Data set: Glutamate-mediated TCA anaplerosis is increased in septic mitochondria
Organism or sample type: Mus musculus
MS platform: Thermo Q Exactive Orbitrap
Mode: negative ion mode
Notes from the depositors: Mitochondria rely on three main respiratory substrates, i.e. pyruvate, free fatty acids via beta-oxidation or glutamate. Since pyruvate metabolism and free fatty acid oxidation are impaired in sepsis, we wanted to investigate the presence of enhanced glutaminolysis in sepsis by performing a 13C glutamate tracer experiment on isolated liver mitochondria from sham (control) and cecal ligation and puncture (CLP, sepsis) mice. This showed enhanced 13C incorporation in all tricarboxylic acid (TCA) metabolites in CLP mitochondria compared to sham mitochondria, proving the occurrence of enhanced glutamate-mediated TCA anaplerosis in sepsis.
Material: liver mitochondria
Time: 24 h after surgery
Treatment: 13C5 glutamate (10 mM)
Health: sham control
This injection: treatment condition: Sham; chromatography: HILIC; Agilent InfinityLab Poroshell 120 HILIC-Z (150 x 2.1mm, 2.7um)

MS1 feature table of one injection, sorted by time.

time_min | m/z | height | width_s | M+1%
3.77 | 121.030 | 6.4e5 | 2 | -
3.77 | 122.025 | 6.0e5 | 14 | -
3.77 | 292.042 | 5.0e5 | 29 | -
3.77 | 255.823 | 2.0e5 | 19 | -
3.78 | 156.103 | 8.6e5 | 5 | -
3.78 | 103.040 | 5.4e5 | 29 | -
3.79 | 148.041 | 8.8e5 | 7 | -
3.80 | 208.053 | 4.9e5 | 6 | -
3.80 | 207.192 | 3.0e5 | 5 | -
3.82 | 417.126 | 3.4e5 | 6 | -
3.83 | 211.064 | 2.2e6 | 10 | -
3.83 | 136.041 | 2.9e5 | 3 | -
3.84 | 114.056 | 6.4e5 | 5 | -
3.84 | 134.047 | 5.3e5 | 5 | -
3.84 | 209.074 | 3.0e5 | 9 | -
3.84 | 208.034 | 2.8e5 | 15 | -
3.84 | 366.055 | 2.0e5 | 39 | -
3.85 | 93.972 | 4.8e5 | 5 | -
3.85 | 208.144 | 4.4e5 | 3 | -
3.86 | 417.124 | 3.3e5 | 15 | 17
3.87 | 156.013 | 7.7e5 | 18 | -
3.87 | 206.050 | 6.4e5 | 17 | -
3.87 | 207.987 | 3.5e5 | 3 | -
3.87 | 417.124 | 3.3e5 | 12 | 17
3.88 | 87.045 | 8.9e5 | 29 | -
3.88 | 161.046 | 3.2e5 | 6 | -
3.88 | 207.659 | 2.0e5 | 14 | -
3.89 | 211.072 | 4.6e5 | 17 | -
3.89 | 208.081 | 4.0e5 | 18 | -
3.89 | 81.953 | 2.8e5 | 7 | -
3.89 | 208.098 | 2.1e5 | 7 | -
3.90 | 307.991 | 4.9e5 | 32 | 15
3.90 | 208.045 | 3.6e5 | 4 | -
3.90 | 208.092 | 3.1e5 | 4 | -
3.90 | 208.049 | 3.0e5 | 16 | -
3.90 | 208.023 | 2.5e5 | 9 | -
3.90 | 328.066 | 2.4e5 | 22 | -
3.91 | 207.194 | 4.9e5 | 12 | -
3.91 | 208.090 | 2.7e5 | 3 | -
3.91 | 208.039 | 2.7e5 | 7 | -
